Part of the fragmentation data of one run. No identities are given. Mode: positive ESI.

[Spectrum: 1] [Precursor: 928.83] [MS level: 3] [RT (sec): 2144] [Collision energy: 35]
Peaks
• 342.030  12
• 550.463  34
• 637.107  27
• 672.713  41
• 721.175  53
• 756.453  74
• 757.267  21
• 768.572  19
• 812.717  100
• 845.489  17
• 847.132  38
• 848.970  16
• 863.688  25
• 864.365  30
• 877.416  27
• 887.433  18
• 895.096  29
• 896.581  62
• 905.200  37
• 909.911  46
• 912.155  50
• 917.203  14

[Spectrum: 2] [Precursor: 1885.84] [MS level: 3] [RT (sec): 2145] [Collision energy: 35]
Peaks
• 1126.085  15
• 1419.258  10
• 1774.739  4
• 1803.170  25
• 1828.317  16
• 1840.486  55
• 1847.130  100
• 1853.272  15
• 1856.935  13
• 1862.074  8
• 1875.821  6
• 1879.133  13

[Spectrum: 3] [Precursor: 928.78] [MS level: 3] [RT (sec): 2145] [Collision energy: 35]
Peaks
• 437.642  12
• 446.651  15
• 550.625  19
• 560.374  11
• 601.627  29
• 637.095  17
• 672.928  61
• 721.235  28
• 742.395  48
• 756.753  59
• 805.122  52
• 812.662  19
• 827.442  8
• 845.286  38
• 847.285  25
• 858.485  32
• 863.977  69
• 864.811  21
• 865.921  14
• 896.679  100
• 904.736  26
• 919.443  45

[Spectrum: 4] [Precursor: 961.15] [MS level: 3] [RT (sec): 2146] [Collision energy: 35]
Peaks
• 437.145  7
• 676.203  5
• 799.052  29
• 801.320  7
• 805.369  8
• 806.808  22
• 845.298  79
• 865.606  8
• 908.790  4
• 916.997  19
• 923.184  26
• 928.682  100
• 949.513  27
• 951.447  16

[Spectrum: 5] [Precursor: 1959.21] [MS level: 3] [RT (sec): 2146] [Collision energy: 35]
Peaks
• 1513.592  5
• 1845.701  7
• 1857.671  5
• 1876.660  67
• 1893.683  9
• 1903.988  7
• 1907.748  7
• 1926.643  49
• 1934.632  9
• 1941.404  100
• 1951.901  17
• 1952.675  19

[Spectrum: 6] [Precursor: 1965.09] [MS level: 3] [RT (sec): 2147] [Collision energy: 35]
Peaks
• 1827.387  12
• 1866.691  7
• 1889.419  12
• 1910.853  28
• 1939.096  100
• 1947.467  4
• 1953.536  5
• 1954.598  6
• 1959.153  4
• 1962.455  8

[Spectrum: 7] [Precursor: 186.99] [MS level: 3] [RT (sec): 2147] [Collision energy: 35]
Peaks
• 84.955  100
• 167.605  7
• 168.661  17

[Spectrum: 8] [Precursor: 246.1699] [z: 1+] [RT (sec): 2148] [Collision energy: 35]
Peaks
• 84.913  25
• 187.002  100

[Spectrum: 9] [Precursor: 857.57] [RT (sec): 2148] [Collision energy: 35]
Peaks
• 497.384  27
• 632.720  25
• 635.587  26
• 707.773  25
• 709.663  39
• 728.491  61
• 732.340  36
• 738.213  31
• 750.506  69
• 770.875  34
• 776.313  25
• 785.297  39
• 801.242  27
• 814.470  44
• 820.050  39
• 825.162  25
• 830.842  57
• 832.739  46
• 834.209  29
• 838.757  100
• 841.525  95
• 843.805  34

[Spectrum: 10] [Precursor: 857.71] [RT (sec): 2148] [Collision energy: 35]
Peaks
• 565.643  24
• 630.642  53
• 661.838  39
• 724.449  23
• 750.758  58
• 751.365  38
• 767.080  29
• 771.813  49
• 774.997  41
• 776.078  34
• 785.556  91
• 797.399  37
• 801.237  100
• 808.079  32
• 821.207  24
• 824.114  53
• 837.045  50
• 839.082  86
• 839.705  38
• 841.352  83
• 844.174  41
• 848.529  31

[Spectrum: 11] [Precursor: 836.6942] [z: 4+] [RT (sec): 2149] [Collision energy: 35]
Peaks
• 664.639  13
• 721.236  12
• 808.070  19
• 808.711  19
• 816.866  8
• 923.204  7
• 928.397  13
• 929.013  49
• 961.387  30
• 1025.582  7
• 1026.430  9
• 1077.121  11
• 1888.976  9
• 1901.101  100
• 1930.439  62
• 1935.378  9
• 1952.689  31
• 1969.484  8
• 1990.407  22
• 1992.864  9
• 1994.567  13
• 1996.608  50

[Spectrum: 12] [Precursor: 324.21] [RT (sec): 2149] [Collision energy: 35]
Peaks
• 268.153  100

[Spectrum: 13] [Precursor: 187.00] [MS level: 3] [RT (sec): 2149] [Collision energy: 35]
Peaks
• 84.831  100
• 168.528  13

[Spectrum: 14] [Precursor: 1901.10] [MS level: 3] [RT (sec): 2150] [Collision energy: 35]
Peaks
• 510.811  15
• 1125.464  5
• 1717.303  13
• 1742.362  46
• 1752.167  6
• 1758.734  12
• 1763.194  17
• 1767.993  5
• 1796.010  14
• 1797.851  14
• 1813.634  100
• 1818.952  8
• 1828.706  12
• 1838.931  8
• 1850.884  65
• 1870.922  14
• 1874.949  5
• 1880.478  6
• 1881.790  7
• 1882.475  51
• 1893.040  6
• 1898.793  11

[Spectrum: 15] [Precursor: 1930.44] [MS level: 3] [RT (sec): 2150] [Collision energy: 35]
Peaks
• 1566.908  4
• 1610.326  14
• 1672.507  27
• 1777.999  26
• 1827.974  10
• 1841.387  24
• 1842.356  13
• 1844.834  13
• 1860.316  12
• 1863.936  6
• 1884.245  27
• 1893.187  6
• 1899.959  20
• 1915.586  18
• 1924.588  100
• 1927.670  7

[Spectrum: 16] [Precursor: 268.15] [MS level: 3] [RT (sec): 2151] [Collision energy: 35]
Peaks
• 212.081  100
• 252.130  6

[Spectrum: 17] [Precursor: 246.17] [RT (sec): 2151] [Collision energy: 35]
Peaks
• 84.846  26
• 187.003  100

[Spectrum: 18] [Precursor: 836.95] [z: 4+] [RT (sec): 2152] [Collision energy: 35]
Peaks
• 561.467  12
• 664.121  12
• 696.752  8
• 721.286  16
• 798.616  7
• 805.895  8
• 808.226  33
• 812.768  11
• 825.804  7
• 928.821  100
• 961.123  70
• 993.550  29
• 1025.900  19
• 1077.538  11
• 1785.644  9
• 1839.166  32
• 1878.099  52
• 1911.766  8
• 1959.332  8
• 1979.675  7
• 1980.361  9
• 1983.430  97

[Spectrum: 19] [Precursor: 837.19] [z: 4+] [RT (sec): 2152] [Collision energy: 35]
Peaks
• 561.414  10
• 664.323  19
• 808.180  25
• 812.727  19
• 909.675  9
• 926.675  6
• 928.962  100
• 961.327  65
• 993.510  29
• 1077.534  11
• 1835.859  11
• 1911.209  10
• 1947.457  10
• 1961.015  8
• 1965.846  35
• 1969.758  8
• 1971.727  23
• 1981.551  8
• 1984.706  13
• 1989.363  16
• 1994.127  27
• 1999.713  20

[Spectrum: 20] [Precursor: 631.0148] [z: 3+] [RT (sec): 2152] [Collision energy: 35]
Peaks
• 559.219  10
• 585.857  7
• 591.474  8
• 598.712  7
• 618.888  20
• 619.718  6
• 724.016  7
• 735.134  6
• 737.216  6
• 739.212  51
• 749.586  15
• 789.709  15
• 837.974  29
• 838.620  64
• 839.549  13
• 847.060  100
• 847.705  27
• 887.748  11
• 888.933  7
• 893.870  6
• 1850.969  42
• 1885.777  16

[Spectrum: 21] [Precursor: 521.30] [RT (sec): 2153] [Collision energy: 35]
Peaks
• 272.168  21
• 343.063  55
• 349.314  24
• 351.159  22
• 363.409  22
• 370.989  34
• 394.346  25
• 399.050  100
• 401.011  28
• 412.683  41
• 431.233  31
• 435.120  21
• 438.085  22
• 483.486  52
• 484.278  36
• 492.253  46
• 493.378  95
• 494.168  65
• 496.438  24
• 502.077  31
• 509.784  23
• 512.179  73

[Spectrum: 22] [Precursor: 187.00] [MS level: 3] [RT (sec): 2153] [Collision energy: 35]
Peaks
• 84.917  100
• 168.358  10
• 168.998  8

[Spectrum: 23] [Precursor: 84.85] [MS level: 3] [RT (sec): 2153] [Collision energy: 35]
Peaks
• 56.906  100

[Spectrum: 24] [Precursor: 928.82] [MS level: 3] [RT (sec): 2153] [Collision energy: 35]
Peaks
• 517.222  14
• 534.962  35
• 550.212  84
• 551.126  100
• 562.503  13
• 637.846  89
• 647.263  57
• 697.736  28
• 744.375  38
• 749.683  66
• 756.966  53
• 813.089  21
• 897.517  47

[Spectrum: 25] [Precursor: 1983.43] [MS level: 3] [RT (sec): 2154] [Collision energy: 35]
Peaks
• 1799.771  18
• 1833.329  4
• 1914.388  5
• 1918.517  13
• 1921.616  39
• 1925.987  6
• 1933.816  9
• 1961.708  31
• 1964.080  100
• 1967.620  24

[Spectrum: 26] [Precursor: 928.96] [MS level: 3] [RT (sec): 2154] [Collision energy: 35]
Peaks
• 446.457  28
• 637.272  62
• 672.468  23
• 673.563  23
• 721.806  25
• 736.203  41
• 744.090  19
• 756.714  69
• 796.767  23
• 808.157  24
• 854.908  19
• 863.649  60
• 864.629  40
• 868.497  40
• 872.982  54
• 877.210  23
• 896.557  100
• 898.412  21
• 900.643  27
• 904.739  20
• 905.707  30
• 919.446  82

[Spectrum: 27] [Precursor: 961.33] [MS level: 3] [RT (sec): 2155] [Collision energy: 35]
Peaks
• 281.418  7
• 533.235  23
• 672.322  16
• 794.064  37
• 841.472  48
• 845.108  100
• 867.606  24
• 882.620  7
• 912.013  10
• 919.486  57
• 929.453  38
• 931.050  24

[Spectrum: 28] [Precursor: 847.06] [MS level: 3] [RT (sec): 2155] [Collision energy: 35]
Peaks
• 396.785  11
• 461.392  14
• 556.434  11
• 583.304  13
• 608.019  24
• 651.417  13
• 663.550  19
• 671.739  10
• 722.042  16
• 729.563  37
• 737.994  39
• 739.093  40
• 780.909  41
• 785.883  100
• 789.562  24
• 790.252  19
• 794.652  90
• 806.336  19
• 820.245  13
• 821.229  12
• 829.680  44
• 838.131  29

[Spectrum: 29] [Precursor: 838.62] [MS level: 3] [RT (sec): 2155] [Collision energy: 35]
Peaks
• 503.451  9
• 511.300  16
• 522.281  45
• 538.255  17
• 548.402  24
• 557.423  11
• 566.174  29
• 648.397  10
• 655.277  5
• 662.359  26
• 677.283  20
• 700.718  27
• 721.374  28
• 772.244  22
• 777.161  47
• 785.711  100
• 789.507  8
• 809.337  84
• 821.114  9

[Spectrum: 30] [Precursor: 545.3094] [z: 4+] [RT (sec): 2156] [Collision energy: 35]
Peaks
• 384.454  6
• 389.613  5
• 393.401  12
• 398.371  18
• 407.238  16
• 450.072  8
• 456.066  58
• 509.236  5
• 536.421  74
• 674.409  12
• 682.672  6
• 683.559  100
• 700.533  8
• 795.521  14
• 813.466  15
• 1886.328  6
• 1906.571  6
• 1969.738  7
• 1980.319  10

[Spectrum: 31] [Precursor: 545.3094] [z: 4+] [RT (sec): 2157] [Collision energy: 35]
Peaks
• 393.254  5
• 398.425  13
• 407.266  12
• 450.166  5
• 456.204  36
• 536.563  37
• 674.494  10
• 683.629  70
• 700.426  6
• 795.396  6
• 813.473  7
• 1830.356  5
• 1926.015  5
• 1986.981  6
• 1992.592  100

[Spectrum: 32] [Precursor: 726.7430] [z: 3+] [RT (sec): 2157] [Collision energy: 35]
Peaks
• 435.822  50
• 584.680  92
• 683.539  87
• 706.488  26
• 715.043  57
• 813.506  41
• 847.909  44
• 853.406  26
• 870.587  100
• 871.647  30
• 1011.693  40
• 1012.636  25
• 1016.574  25
• 1017.220  34
• 1025.922  35
• 1308.576  25
• 1953.312  85
• 1974.866  33
• 1979.646  25
• 1985.519  90
• 1986.333  70
• 1992.247  35

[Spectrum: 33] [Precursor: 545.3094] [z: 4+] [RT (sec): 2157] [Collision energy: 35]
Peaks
• 384.403  13
• 393.388  11
• 398.554  27
• 407.421  40
• 450.212  9
• 456.284  77
• 536.564  99
• 674.692  31
• 683.457  100
• 684.105  78
• 685.236  5
• 700.404  7
• 795.611  13
• 813.551  12
• 814.536  5
• 1833.959  6
• 1901.836  8
• 1967.416  5
• 1971.234  9
• 1972.560  9
• 1986.056  8
• 1990.752  66

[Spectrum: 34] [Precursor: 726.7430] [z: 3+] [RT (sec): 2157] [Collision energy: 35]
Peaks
• 436.020  34
• 486.612  26
• 584.590  78
• 646.193  28
• 683.502  36
• 684.136  21
• 715.235  41
• 813.617  45
• 814.649  23
• 847.947  29
• 870.574  54
• 871.668  22
• 971.717  39
• 993.574  20
• 1011.496  40
• 1025.899  48
• 1207.558  20
• 1923.603  100
• 1943.161  82
• 1972.098  34
• 1974.920  20
• 1987.097  28

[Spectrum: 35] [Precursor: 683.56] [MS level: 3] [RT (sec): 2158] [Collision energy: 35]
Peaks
• 575.493  15
• 584.547  100
• 610.465  5
• 640.233  15
• 661.642  7
• 665.663  10
• 674.521  25

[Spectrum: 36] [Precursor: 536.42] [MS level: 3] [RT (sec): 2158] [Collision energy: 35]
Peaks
• 262.117  32
• 341.769  48
• 384.337  100
• 407.884  22
• 409.443  5
• 410.130  5
• 426.916  97
• 444.051  41
• 450.256  89
• 451.008  16
• 452.654  4
• 510.129  18

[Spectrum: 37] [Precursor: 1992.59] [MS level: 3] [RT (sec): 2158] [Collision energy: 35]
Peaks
• 1888.706  33
• 1902.046  35
• 1918.110  7
• 1931.125  4
• 1941.828  15
• 1943.682  5
• 1954.920  15
• 1963.644  100
• 1965.869  17
• 1970.933  12
• 1976.352  15
• 1980.594  61

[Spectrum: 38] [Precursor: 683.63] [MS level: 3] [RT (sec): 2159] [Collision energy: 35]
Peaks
• 298.400  4
• 575.670  11
• 584.523  100
• 610.768  7
• 634.888  5
• 639.901  12
• 640.528  5
• 661.686  4
• 665.409  7
• 674.561  47

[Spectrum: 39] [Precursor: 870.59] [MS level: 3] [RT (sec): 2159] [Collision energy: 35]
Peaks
• 402.383  26
• 423.450  5
• 448.968  5
• 463.207  7
• 480.442  12
• 516.437  17
• 581.247  8
• 625.515  13
• 626.539  6
• 627.649  7
• 644.530  75
• 679.601  5
• 724.547  47
• 725.186  6
• 742.445  100
• 743.660  16
• 810.451  6
• 826.093  13
• 834.322  28
• 852.680  64
• 853.820  8

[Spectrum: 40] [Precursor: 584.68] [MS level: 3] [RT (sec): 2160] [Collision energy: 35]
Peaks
• 169.498  15
• 260.266  9
• 298.100  42
• 299.196  38
• 402.494  46
• 403.494  18
• 436.726  62
• 477.464  96
• 496.352  12
• 509.354  10
• 511.517  50
• 524.241  9
• 535.910  50
• 537.846  17
• 575.356  82
• 576.366  100

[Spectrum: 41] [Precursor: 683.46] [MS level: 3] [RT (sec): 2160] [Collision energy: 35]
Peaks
• 478.224  5
• 496.063  5
• 584.649  100
• 619.359  4
• 640.035  18
• 640.671  5
• 665.497  6
• 674.402  36
• 675.104  12

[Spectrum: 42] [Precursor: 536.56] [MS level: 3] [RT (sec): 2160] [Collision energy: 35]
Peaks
• 158.978  6
• 333.402  10
• 341.819  100
• 375.906  20
• 384.418  68
• 398.179  19
• 399.550  25
• 427.358  16
• 438.006  9
• 450.307  69

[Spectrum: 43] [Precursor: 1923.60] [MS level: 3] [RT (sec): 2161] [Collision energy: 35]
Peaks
• 681.662  7
• 1710.841  13
• 1748.761  49
• 1793.513  10
• 1805.559  13
• 1807.834  25
• 1824.387  11
• 1871.307  5
• 1879.646  40
• 1880.754  100
• 1900.341  5
• 1904.065  5

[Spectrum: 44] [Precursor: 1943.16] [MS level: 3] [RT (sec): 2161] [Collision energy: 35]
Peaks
• 1869.586  8
• 1915.918  5
• 1938.927  100

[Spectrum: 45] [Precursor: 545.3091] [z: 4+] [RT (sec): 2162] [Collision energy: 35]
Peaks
• 384.577  8
• 393.294  8
• 398.493  11
• 407.410  20
• 456.052  43
• 536.621  41
• 675.066  11
• 683.715  100
• 700.708  7
• 795.549  9
• 813.449  5
• 1895.427  6
• 1921.441  4
• 1928.817  12
• 1933.511  12
• 1939.948  6
• 1942.353  13
• 1958.719  10
• 1986.797  46
• 1989.843  4
• 1996.882  10
• 1997.928  7

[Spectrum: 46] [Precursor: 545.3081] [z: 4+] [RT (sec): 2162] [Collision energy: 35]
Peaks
• 384.332  12
• 398.443  26
• 407.231  15
• 450.109  8
• 456.129  71
• 509.436  7
• 536.453  56
• 597.957  6
• 674.444  28
• 683.466  100
• 684.111  29
• 700.374  11
• 795.549  7
• 813.505  15
• 1873.052  9
• 1879.700  9
• 1928.373  8
• 1957.778  12
• 1967.451  61
• 1982.032  7
• 1990.065  15
• 1994.466  10

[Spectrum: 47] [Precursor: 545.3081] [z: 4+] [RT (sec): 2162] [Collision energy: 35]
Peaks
• 384.582  5
• 393.457  16
• 398.199  16
• 398.996  13
• 407.385  30
• 450.331  7
• 456.209  62
• 457.038  7
• 536.556  77
• 562.838  5
• 674.770  24
• 683.451  100
• 684.086  71
• 700.436  8
• 795.361  7
• 813.507  12
• 814.575  4
• 1799.822  7
• 1813.324  10
• 1975.693  19
• 1977.279  14
• 1983.738  13

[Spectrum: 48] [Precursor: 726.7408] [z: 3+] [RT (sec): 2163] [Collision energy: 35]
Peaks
• 436.018  19
• 486.609  22
• 584.495  32
• 646.046  16
• 674.711  20
• 683.443  37
• 684.172  23
• 709.208  17
• 712.399  23
• 715.323  27
• 813.535  37
• 814.631  16
• 847.680  28
• 870.720  54
• 871.631  20
• 971.645  18
• 1011.547  22
• 1016.951  17
• 1025.782  25
• 1979.726  17
• 1986.652  65
• 1992.398  100

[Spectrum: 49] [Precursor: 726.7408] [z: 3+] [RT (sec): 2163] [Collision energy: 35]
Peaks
• 435.790  39
• 486.438  33
• 584.511  50
• 646.327  29
• 674.459  28
• 683.497  67
• 684.128  34
• 706.680  36
• 712.395  26
• 714.936  32
• 813.458  56
• 847.975  40
• 870.590  88
• 971.598  27
• 1011.546  30
• 1017.036  35
• 1025.686  28
• 1842.311  28
• 1951.330  45
• 1971.601  32
• 1991.993  48
• 1994.928  100

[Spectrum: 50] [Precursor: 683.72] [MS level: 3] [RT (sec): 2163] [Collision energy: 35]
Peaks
• 478.404  5
• 497.320  9
• 575.725  10
• 584.628  100
• 585.672  12
• 635.320  7
• 640.293  19
• 644.453  6
• 661.480  10
• 665.518  11
• 674.665  35

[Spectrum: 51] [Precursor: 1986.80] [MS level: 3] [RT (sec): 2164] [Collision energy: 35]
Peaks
• 1805.830  12
• 1850.045  13
• 1915.046  12
• 1916.229  4
• 1923.250  5
• 1925.113  12
• 1926.218  4
• 1931.615  23
• 1965.554  10
• 1971.051  59
• 1980.441  100

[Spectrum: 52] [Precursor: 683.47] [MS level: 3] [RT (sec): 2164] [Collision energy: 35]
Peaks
• 486.568  5
• 576.007  8
• 584.401  100
• 610.281  6
• 619.454  11
• 635.262  11
• 639.962  13
• 640.634  4
• 665.543  6
• 674.517  23

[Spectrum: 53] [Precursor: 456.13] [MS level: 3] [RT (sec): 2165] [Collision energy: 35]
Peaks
• 123.126  55
• 210.224  15
• 390.215  23
• 426.825  53
• 427.947  84
• 446.845  76
• 447.547  100

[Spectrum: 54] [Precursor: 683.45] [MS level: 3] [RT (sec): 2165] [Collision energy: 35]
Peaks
• 575.514  12
• 584.566  100
• 640.096  16
• 640.827  7
• 674.781  51

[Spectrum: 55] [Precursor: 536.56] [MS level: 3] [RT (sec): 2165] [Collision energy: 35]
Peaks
• 286.253  18
• 333.774  49
• 336.596  15
• 384.417  100
• 398.888  17
• 450.187  95
• 485.165  5
• 525.514  20

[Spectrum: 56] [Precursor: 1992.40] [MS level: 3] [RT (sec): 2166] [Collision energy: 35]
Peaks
• 1827.763  5
• 1847.799  34
• 1887.019  33
• 1891.725  24
• 1897.812  100
• 1913.273  4
• 1934.583  26
• 1939.235  16
• 1951.037  5
• 1956.492  9
• 1957.198  19
• 1959.549  6
• 1961.483  9
• 1962.825  98
• 1973.573  31
• 1978.435  25
• 1979.604  4
• 1987.601  16

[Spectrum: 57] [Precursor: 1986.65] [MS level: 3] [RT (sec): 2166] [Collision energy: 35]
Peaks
• 1756.473  13
• 1784.890  11
• 1845.055  38
• 1877.112  4
• 1904.070  10
• 1904.828  18
• 1923.387  8
• 1935.086  65
• 1947.341  7
• 1950.905  20
• 1953.269  100
• 1954.229  18
• 1957.636  34
• 1964.256  11
• 1967.350  4
• 1984.382  39

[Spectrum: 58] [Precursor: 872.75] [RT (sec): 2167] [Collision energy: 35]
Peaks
• 632.149  5
• 684.751  5
• 696.993  6
• 750.363  5
• 763.771  5
• 793.238  46
• 812.773  100
• 817.135  5
• 823.299  7
• 826.737  19
• 828.024  10
• 829.138  5
• 830.521  7
• 832.592  14
• 839.864  10
• 842.716  5
• 844.328  4
• 847.878  12
• 853.546  7
• 855.787  27
• 858.128  9
• 861.576  5

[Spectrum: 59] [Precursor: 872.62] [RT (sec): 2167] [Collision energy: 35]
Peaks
• 634.863  11
• 638.300  12
• 674.556  22
• 694.090  20
• 733.016  10
• 756.023  11
• 793.129  71
• 804.709  20
• 812.739  100
• 820.881  10
• 831.214  33
• 834.572  24
• 837.522  11
• 839.463  15
• 840.579  19
• 847.827  39
• 853.978  10
• 855.232  25
• 856.252  24
• 858.628  14
• 860.244  18
• 863.532  12

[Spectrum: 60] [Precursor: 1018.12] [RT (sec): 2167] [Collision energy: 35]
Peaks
• 680.592  18
• 739.911  36
• 752.301  18
• 812.813  100
• 820.949  29
• 837.607  25
• 862.663  29
• 868.461  26
• 887.098  49
• 918.101  26
• 961.458  74
• 962.428  37
• 963.275  37
• 967.066  34
• 969.038  42
• 974.363  34
• 980.168  46
• 988.617  31
• 989.409  40
• 991.177  26
• 999.384  33
• 1006.743  32

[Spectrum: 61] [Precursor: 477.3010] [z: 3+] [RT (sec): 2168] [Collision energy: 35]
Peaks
• 210.971  4
• 407.441  5
• 439.905  19
• 610.646  100

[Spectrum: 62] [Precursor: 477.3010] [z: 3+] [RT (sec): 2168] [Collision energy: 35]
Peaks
• 211.081  6
• 407.539  11
• 439.909  35
• 610.488  100
• 611.088  87

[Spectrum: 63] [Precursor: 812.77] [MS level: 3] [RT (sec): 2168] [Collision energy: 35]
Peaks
• 311.129  23
• 396.190  14
• 443.469  86
• 671.307  100
• 679.737  82
• 684.788  24

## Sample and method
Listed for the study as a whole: food metagenome, blank sample
MS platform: LTQ-FT (Thermo Fisher Scientific)
Run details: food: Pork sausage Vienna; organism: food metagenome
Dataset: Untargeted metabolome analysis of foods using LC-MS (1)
